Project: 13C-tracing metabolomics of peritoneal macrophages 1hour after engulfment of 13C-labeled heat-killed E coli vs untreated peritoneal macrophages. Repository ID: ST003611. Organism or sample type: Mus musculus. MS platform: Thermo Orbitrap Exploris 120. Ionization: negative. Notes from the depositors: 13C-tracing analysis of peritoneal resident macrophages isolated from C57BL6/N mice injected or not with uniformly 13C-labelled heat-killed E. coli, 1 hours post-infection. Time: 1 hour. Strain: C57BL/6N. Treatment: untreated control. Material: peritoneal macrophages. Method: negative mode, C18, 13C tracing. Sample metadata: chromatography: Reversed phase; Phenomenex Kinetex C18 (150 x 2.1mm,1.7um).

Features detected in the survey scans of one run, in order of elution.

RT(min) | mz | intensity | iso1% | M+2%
0.73 | 272.958 | 5.4e5 | - | -
0.73 | 164.978 | 4.5e5 | - | -
0.73 | 522.863 | 3.7e5 | - | -
0.73 | 294.904 | 3.5e5 | - | -
0.73 | 686.812 | 2.5e5 | - | -
0.73 | 350.870 | 2.3e5 | - | -
0.73 | 546.825 | 2.3e5 | - | -
0.73 | 750.766 | 1.9e5 | - | -
0.73 | 734.735 | 1.8e5 | - | -
0.73 | 816.737 | 1.3e5 | - | -
0.73 | 424.886 | 1.3e5 | - | -
0.73 | 347.886 | 1.2e5 | - | -
0.73 | 166.957 | 1.0e5 | - | -
0.73 | 158.970 | 1.0e5 | - | -
0.73 | 278.929 | 9.7e4 | - | -
0.73 | 554.812 | 9.1e4 | - | -
0.73 | 475.945 | 8.7e4 | - | -
0.73 | 482.871 | 5.7e5 | - | -
0.73 | 564.874 | 4.9e5 | - | -
0.73 | 190.955 | 4.8e5 | - | -
0.73 | 474.884 | 4.5e5 | - | -
0.73 | 392.881 | 4.3e5 | - | -
0.73 | 612.796 | 3.0e5 | - | -
0.73 | 440.860 | 2.1e5 | - | -
0.73 | 354.904 | 1.7e5 | - | -
0.73 | 718.761 | 1.7e5 | - | -
0.73 | 317.977 | 1.4e5 | - | -
0.73 | 158.989 | 1.3e5 | - | -
0.73 | 542.871 | 1.2e5 | - | -
0.73 | 750.709 | 8.3e4 | - | -
0.74 | 182.989 | 9.0e5 | - | -
0.74 | 338.930 | 3.6e5 | - | -
0.74 | 514.876 | 3.5e5 | - | -
0.74 | 420.933 | 3.5e5 | - | -
0.74 | 460.926 | 2.6e5 | - | -
0.74 | 248.939 | 2.5e5 | - | -
0.74 | 652.789 | 1.8e5 | - | -
0.74 | 370.935 | 1.8e5 | - | -
0.74 | 644.802 | 1.6e5 | - | -
0.74 | 490.858 | 1.4e5 | - | -
0.74 | 326.909 | 6.7e5 | - | -
0.74 | 188.939 | 5.2e5 | - | -
0.74 | 194.906 | 3.1e5 | - | -
0.74 | 114.980 | 2.8e5 | - | -
0.74 | 310.878 | 2.3e5 | - | -
0.74 | 522.806 | 2.0e5 | - | -
0.74 | 302.890 | 1.7e5 | - | -
0.74 | 384.893 | 1.4e5 | - | -
0.74 | 620.783 | 1.3e5 | - | -
0.74 | 460.868 | 9.6e4 | - | -
0.74 | 202.953 | 9.4e4 | - | -
0.74 | 236.919 | 9.1e4 | - | -
0.74 | 160.949 | 8.9e4 | - | -
0.74 | 222.943 | 8.5e4 | - | -
0.74 | 272.901 | 8.4e4 | - | -
0.74 | 286.916 | 8.2e5 | - | -
0.74 | 204.913 | 4.1e5 | - | -
0.74 | 178.934 | 3.7e5 | - | -
0.74 | 122.968 | 2.7e5 | - | -
0.74 | 198.963 | 2.0e5 | - | -
0.74 | 180.952 | 1.7e5 | - | -
0.74 | 222.937 | 1.6e5 | - | -
0.74 | 220.887 | 1.3e5 | - | -
0.74 | 260.880 | 1.1e5 | - | -
0.74 | 180.926 | 8.3e4 | - | -
0.75 | 184.968 | 1.2e5 | - | -
0.75 | 117.929 | 2.2e5 | - | -
0.76 | 235.974 | 7.3e5 | - | -
0.76 | 136.892 | 1.2e5 | - | -
0.76 | 136.962 | 8.5e4 | - | -
0.77 | 126.965 | 9.5e5 | - | -
0.77 | 80.917 | 6.0e5 | - | -
0.78 | 195.906 | 2.1e5 | - | -
0.78 | 134.895 | 3.7e5 | - | -
0.78 | 83.025 | 2.3e5 | - | -
0.79 | 174.992 | 1.7e5 | - | -
0.79 | 96.970 | 9.8e5 | - | -
0.79 | 80.917 | 5.9e5 | - | -
0.80 | 130.087 | 1.7e5 | 8 | -
0.82 | 78.919 | 5.5e5 | - | -
0.82 | 83.025 | 3.1e5 | - | -
0.82 | 97.041 | 8.9e4 | - | -
0.83 | 201.026 | 6.5e5 | - | -
0.83 | 192.965 | 1.1e5 | - | -
0.84 | 126.965 | 8.8e5 | - | -
0.84 | 194.906 | 6.9e5 | - | -
0.84 | 203.023 | 1.2e5 | - | -
0.85 | 201.026 | 7.5e5 | - | -
0.86 | 193.963 | 2.0e5 | 7 | -
0.86 | 120.032 | 1.8e5 | - | -
0.86 | 101.024 | 1.8e5 | - | -
0.86 | 159.015 | 1.8e5 | - | -
0.87 | 80.917 | 6.2e5 | - | -
0.87 | 83.025 | 3.3e5 | - | -
0.87 | 93.021 | 1.4e5 | - | -
0.88 | 194.906 | 5.6e5 | - | -
0.88 | 99.007 | 3.7e5 | - | -
0.88 | 117.929 | 2.4e5 | - | -
0.88 | 132.982 | 2.3e5 | - | -
0.88 | 160.977 | 9.0e4 | - | -
0.89 | 80.917 | 6.0e5 | - | -
0.89 | 201.026 | 6.8e5 | - | -
0.91 | 117.929 | 2.4e5 | - | -
0.91 | 120.032 | 2.0e5 | - | -
0.91 | 132.982 | 2.6e5 | - | -
0.91 | 193.963 | 1.9e5 | - | -
0.92 | 126.965 | 8.7e5 | - | -
0.93 | 80.917 | 6.1e5 | - | -
0.93 | 83.025 | 3.7e5 | - | -
0.94 | 129.056 | 2.2e5 | - | -
0.95 | 96.970 | 7.5e5 | - | -
0.95 | 159.066 | 9.7e4 | - | -
0.95 | 126.965 | 9.1e5 | - | -
0.95 | 194.906 | 4.3e5 | - | -
0.95 | 245.103 | 8.3e4 | - | -
0.96 | 78.919 | 6.0e5 | - | -
0.96 | 129.056 | 2.0e5 | - | -
0.96 | 85.029 | 1.3e5 | - | -
0.96 | 193.963 | 1.9e5 | - | -
0.96 | 96.970 | 6.9e5 | - | -
0.97 | 117.929 | 2.4e5 | - | -
0.98 | 120.032 | 1.8e5 | - | -
0.98 | 93.021 | 1.2e5 | - | -
0.98 | 97.041 | 9.7e4 | - | -
0.99 | 83.025 | 4.5e5 | - | -
0.99 | 68.014 | 1.5e5 | - | -
0.99 | 194.906 | 4.8e5 | - | -
0.99 | 173.046 | 1.6e5 | - | -
0.99 | 171.103 | 1.1e5 | - | -
1.00 | 126.965 | 9.2e5 | - | -
1.00 | 80.917 | 6.3e5 | - | -
1.00 | 114.934 | 1.1e5 | - | -
1.01 | 117.929 | 2.4e5 | - | -
1.01 | 120.032 | 1.8e5 | - | -
1.01 | 147.959 | 1.7e5 | - | -
1.03 | 68.014 | 1.8e5 | - | -
1.03 | 96.970 | 5.9e5 | - | -
1.03 | 109.041 | 1.0e5 | - | -
1.05 | 201.026 | 8.8e5 | 7 | 15
1.05 | 80.917 | 6.0e5 | - | -
1.05 | 120.032 | 2.0e5 | - | -
1.06 | 117.929 | 2.4e5 | - | -
1.06 | 90.971 | 1.6e5 | - | -
1.06 | 132.982 | 4.6e5 | - | -
1.06 | 147.959 | 1.4e5 | - | -
1.06 | 220.996 | 1.1e5 | - | -
1.06 | 256.996 | 9.4e4 | - | -
1.06 | 202.987 | 9.4e5 | 6 | 2
1.06 | 177.968 | 3.7e5 | - | -
1.06 | 192.965 | 3.2e5 | 6 | 34
1.06 | 238.969 | 2.3e5 | 8 | 24
1.06 | 160.977 | 2.2e5 | - | -
1.06 | 187.010 | 1.8e5 | 16 | -
1.06 | 374.992 | 9.7e4 | 17 | -
1.06 | 222.956 | 8.5e4 | - | -
1.07 | 193.963 | 4.2e5 | 5 | -
1.07 | 220.960 | 2.2e5 | - | -
1.07 | 392.965 | 1.2e5 | - | -
1.07 | 151.953 | 1.1e5 | - | -
1.07 | 299.006 | 1.0e5 | - | -
1.07 | 231.979 | 9.8e4 | 27 | -
1.07 | 176.950 | 8.7e4 | - | -
1.07 | 127.040 | 1.7e5 | - | -
1.07 | 93.021 | 1.4e5 | - | -
1.07 | 393.963 | 1.1e5 | - | -
1.07 | 317.977 | 1.1e5 | - | -
1.07 | 369.925 | 9.5e4 | - | -
1.08 | 80.917 | 6.4e5 | - | -
1.08 | 221.958 | 3.1e5 | - | -
1.08 | 129.056 | 1.8e5 | - | -
1.08 | 147.959 | 1.7e5 | - | -
1.08 | 126.965 | 9.7e5 | - | -
1.08 | 114.934 | 1.3e5 | - | -
1.10 | 68.014 | 2.2e5 | - | -
1.10 | 97.041 | 1.4e5 | - | -
1.10 | 74.025 | 1.3e5 | - | -
1.10 | 126.965 | 9.3e5 | - | -
1.10 | 83.025 | 6.2e5 | - | -
1.10 | 87.045 | 1.9e5 | - | -
1.10 | 98.025 | 1.7e5 | - | -
1.10 | 78.919 | 6.3e5 | - | -
1.10 | 143.071 | 1.5e5 | - | -
1.10 | 87.009 | 1.0e5 | - | -
1.11 | 89.024 | 2.1e5 | - | -
1.11 | 201.026 | 4.6e5 | - | -
1.12 | 80.917 | 6.2e5 | - | -
1.12 | 127.001 | 2.6e5 | - | -
1.12 | 126.905 | 1.6e5 | - | -
1.13 | 117.929 | 2.1e5 | - | -
1.13 | 101.024 | 2.0e5 | - | -
1.13 | 173.082 | 2.8e5 | 7 | -
1.14 | 80.917 | 5.7e5 | - | -
1.14 | 78.919 | 5.6e5 | - | -
1.14 | 194.906 | 2.6e5 | - | -
1.14 | 164.072 | 8.7e4 | - | -
1.15 | 83.025 | 6.5e5 | - | -
1.15 | 68.014 | 2.0e5 | - | -
1.15 | 98.025 | 1.9e5 | - | -
1.15 | 86.025 | 1.2e5 | - | -
1.15 | 109.041 | 9.3e4 | - | -
1.15 | 129.056 | 1.8e5 | - | -
1.15 | 127.001 | 2.7e5 | - | -
1.16 | 96.960 | 1.0e5 | - | -
1.17 | 96.970 | 4.9e5 | - | -
1.17 | 126.905 | 1.6e5 | - | -
1.18 | 80.917 | 6.3e5 | - | -
1.18 | 120.032 | 1.9e5 | - | -
1.18 | 83.025 | 6.6e5 | - | -
1.18 | 97.041 | 1.2e5 | - | -
1.19 | 78.919 | 5.8e5 | - | -
1.19 | 98.025 | 1.9e5 | - | -
1.19 | 74.025 | 1.4e5 | - | -
1.19 | 112.986 | 1.1e5 | - | -
1.20 | 155.002 | 9.2e4 | - | -
1.20 | 127.001 | 2.8e5 | - | -
1.20 | 126.905 | 1.4e5 | - | -
1.20 | 121.030 | 1.3e5 | - | -
1.21 | 194.049 | 8.6e4 | - | -
1.21 | 126.965 | 9.2e5 | - | -
1.21 | 117.929 | 2.0e5 | - | -
1.22 | 103.040 | 4.0e5 | - | -
1.22 | 129.056 | 1.8e5 | - | -
1.22 | 166.994 | 1.1e5 | - | -
1.23 | 101.024 | 2.0e5 | - | -
1.23 | 120.032 | 1.9e5 | - | -
1.24 | 98.025 | 1.8e5 | - | -
1.24 | 126.905 | 1.6e5 | - | -
1.24 | 109.041 | 9.2e4 | - | -
1.25 | 74.025 | 1.3e5 | - | -
1.25 | 115.051 | 9.8e4 | - | -
1.25 | 103.040 | 4.0e5 | - | -
1.26 | 93.021 | 1.4e5 | - | -
1.27 | 117.929 | 2.1e5 | - | -
1.27 | 96.960 | 9.8e4 | - | -
1.27 | 83.025 | 5.2e5 | - | -
1.27 | 101.024 | 2.1e5 | - | -
1.27 | 235.980 | 8.3e4 | - | -
1.28 | 126.965 | 9.2e5 | - | -
1.28 | 127.001 | 3.2e5 | - | -
1.28 | 112.986 | 1.2e5 | - | -
1.28 | 87.009 | 1.2e5 | - | -
1.28 | 120.032 | 1.8e5 | 8 | -
1.29 | 68.014 | 1.5e5 | - | -
1.29 | 75.009 | 1.3e5 | - | -
1.30 | 126.905 | 1.7e5 | - | -
1.30 | 115.076 | 1.1e5 | - | -
1.30 | 87.009 | 9.4e4 | - | -
1.30 | 271.940 | 9.2e4 | - | -
1.31 | 126.965 | 8.9e5 | - | -
1.31 | 103.040 | 3.9e5 | - | -
1.31 | 129.056 | 1.7e5 | - | -
1.31 | 145.051 | 1.1e5 | - | -
1.32 | 83.025 | 5.0e5 | - | -
1.32 | 117.929 | 2.0e5 | - | -
1.32 | 68.014 | 1.5e5 | - | -
1.33 | 120.032 | 2.0e5 | - | -
1.33 | 97.041 | 1.1e5 | - | -
1.33 | 126.965 | 9.1e5 | - | -
1.33 | 177.968 | 2.7e5 | - | -
1.33 | 103.040 | 3.8e5 | - | -
1.33 | 174.992 | 1.5e5 | - | -
1.36 | 177.968 | 3.0e5 | 8 | -
1.36 | 147.959 | 1.6e5 | - | -
1.36 | 116.972 | 1.0e5 | - | -
1.36 | 121.030 | 8.6e4 | - | -
1.36 | 126.965 | 8.9e5 | - | -
1.37 | 78.919 | 6.1e5 | - | -
1.37 | 97.041 | 1.1e5 | - | -
1.37 | 83.025 | 5.0e5 | - | -
1.37 | 74.025 | 1.1e5 | - | -
1.37 | 194.906 | 2.4e5 | - | -
1.37 | 147.959 | 1.4e5 | - | -
1.38 | 187.098 | 4.5e5 | 9 | -
1.39 | 126.965 | 9.2e5 | - | -
1.39 | 103.040 | 3.8e5 | - | -
1.39 | 98.025 | 1.6e5 | - | -
1.39 | 96.960 | 1.1e5 | - | -
1.39 | 236.971 | 7.6e5 | - | -
1.39 | 177.968 | 2.9e5 | 8 | -
1.39 | 86.025 | 9.6e4 | - | -
1.39 | 87.045 | 9.5e4 | - | -
1.39 | 121.030 | 8.6e4 | - | -
1.40 | 83.025 | 4.7e5 | - | -
1.40 | 96.970 | 3.9e5 | - | -
1.40 | 127.001 | 3.3e5 | - | -
1.40 | 120.032 | 1.9e5 | - | -
1.40 | 126.905 | 1.6e5 | - | -
1.40 | 101.024 | 2.0e5 | - | -
1.42 | 75.009 | 1.8e5 | - | -
1.42 | 98.025 | 1.4e5 | - | -
1.42 | 80.917 | 5.8e5 | - | -
1.42 | 93.021 | 1.3e5 | - | -
1.42 | 160.038 | 9.4e4 | - | -
1.43 | 177.968 | 3.0e5 | - | -
1.43 | 117.929 | 2.0e5 | - | -
1.43 | 166.994 | 1.1e5 | - | -
1.44 | 194.906 | 2.4e5 | - | -
1.44 | 80.917 | 6.0e5 | - | -
1.44 | 101.024 | 2.1e5 | - | -
1.44 | 145.051 | 1.1e5 | - | -
1.44 | 116.972 | 9.8e4 | - | -
1.44 | 97.041 | 9.7e4 | - | -
1.45 | 83.025 | 4.7e5 | - | -
1.45 | 120.032 | 2.0e5 | 6 | -
1.45 | 177.968 | 2.7e5 | 9 | -
1.45 | 93.021 | 1.6e5 | - | -
1.46 | 127.001 | 3.3e5 | - | -
1.46 | 129.056 | 1.6e5 | - | -
1.46 | 86.025 | 9.7e4 | - | -
1.46 | 114.934 | 9.4e4 | - | -
1.46 | 97.041 | 8.9e4 | - | -
1.46 | 126.905 | 1.4e5 | - | -
1.47 | 93.021 | 1.5e5 | - | -
1.47 | 78.919 | 5.9e5 | - | -
1.47 | 121.030 | 1.0e5 | - | -
1.49 | 103.040 | 4.0e5 | - | -
1.49 | 129.056 | 1.7e5 | - | -
1.49 | 98.025 | 1.5e5 | - | -
1.49 | 174.992 | 1.4e5 | - | -
1.50 | 97.041 | 8.9e4 | - | -
1.50 | 177.968 | 2.9e5 | - | -
1.50 | 117.929 | 2.0e5 | - | -
1.52 | 85.029 | 8.9e4 | - | -
1.53 | 194.906 | 2.6e5 | - | -
1.53 | 96.960 | 1.0e5 | - | -
1.54 | 127.001 | 3.3e5 | - | -
1.54 | 117.929 | 1.9e5 | - | -
1.54 | 74.025 | 1.3e5 | - | -
1.54 | 87.009 | 1.1e5 | - | -
1.54 | 166.994 | 1.0e5 | - | -
1.55 | 93.021 | 1.3e5 | - | -
1.55 | 121.030 | 9.8e4 | - | -
1.55 | 87.045 | 9.7e4 | - | -
1.55 | 117.929 | 2.0e5 | - | -
1.55 | 129.056 | 1.7e5 | - | -
1.55 | 177.968 | 3.0e5 | - | -
1.55 | 157.123 | 1.7e5 | - | -
1.56 | 101.024 | 1.9e5 | - | -
1.57 | 115.076 | 1.1e5 | - | -
1.58 | 127.001 | 3.6e5 | - | -
1.58 | 120.032 | 1.9e5 | - | -
1.58 | 117.929 | 1.8e5 | - | -
1.58 | 96.970 | 1.5e5 | - | -
1.59 | 85.029 | 9.0e4 | - | -
1.60 | 75.009 | 1.5e5 | - | -
1.60 | 93.021 | 1.3e5 | - | -
1.60 | 97.041 | 1.0e5 | - | -
1.60 | 129.056 | 2.2e5 | - | -
1.61 | 177.968 | 3.2e5 | - | -
1.61 | 98.025 | 1.7e5 | - | -
1.61 | 68.014 | 1.6e5 | - | -
1.62 | 117.929 | 1.8e5 | - | -
1.62 | 116.972 | 1.1e5 | - | -
1.63 | 117.929 | 1.9e5 | - | -
1.64 | 146.966 | 1.5e5 | - | -
1.64 | 75.009 | 1.4e5 | - | -
1.64 | 74.025 | 1.2e5 | - | -
1.64 | 126.965 | 9.1e5 | - | -
1.64 | 83.025 | 4.9e5 | - | -
1.64 | 98.025 | 1.6e5 | - | -
1.65 | 97.041 | 1.0e5 | - | -
1.65 | 201.026 | 3.7e5 | - | -
1.66 | 215.092 | 4.3e5 | - | -
1.66 | 187.098 | 3.2e5 | - | -
1.67 | 213.077 | 5.5e5 | 12 | -
1.67 | 203.092 | 2.8e5 | 11 | -
1.68 | 126.965 | 9.4e5 | - | -
1.68 | 245.103 | 7.0e5 | 14 | -
1.68 | 134.047 | 5.5e5 | - | -
1.68 | 83.025 | 4.9e5 | - | -
1.68 | 199.007 | 1.9e5 | - | -
1.68 | 259.082 | 1.8e5 | 14 | -
1.68 | 86.025 | 9.6e4 | - | -
1.68 | 183.066 | 1.6e5 | - | -
1.69 | 229.108 | 5.8e5 | 14 | -
1.69 | 241.072 | 2.1e5 | - | -
1.69 | 109.041 | 8.4e4 | - | -
1.69 | 145.087 | 3.3e5 | 8 | -
1.69 | 164.072 | 1.3e5 | - | -
1.69 | 186.114 | 1.3e5 | - | -
1.69 | 267.088 | 9.6e4 | - | -
1.69 | 271.083 | 8.6e4 | - | -
1.70 | 247.119 | 3.3e5 | - | -
1.70 | 137.024 | 1.5e5 | - | -
1.70 | 106.041 | 1.2e5 | - | -
1.70 | 239.093 | 1.9e5 | - | -
1.70 | 204.124 | 1.3e5 | - | -
1.70 | 165.019 | 1.0e5 | - | -
1.71 | 201.113 | 8.7e5 | 13 | -
1.71 | 199.098 | 5.7e5 | 11 | -
1.71 | 159.103 | 4.4e5 | - | -
1.71 | 177.968 | 3.4e5 | - | -
1.71 | 155.108 | 1.2e5 | - | -
1.71 | 179.035 | 9.2e4 | - | -
1.72 | 213.012 | 4.4e5 | - | -
1.72 | 85.029 | 3.2e5 | - | -
1.72 | 243.171 | 1.0e5 | - | -
1.72 | 185.028 | 2.4e5 | - | -
1.72 | 283.082 | 1.6e5 | - | -
1.72 | 233.103 | 1.3e5 | - | -
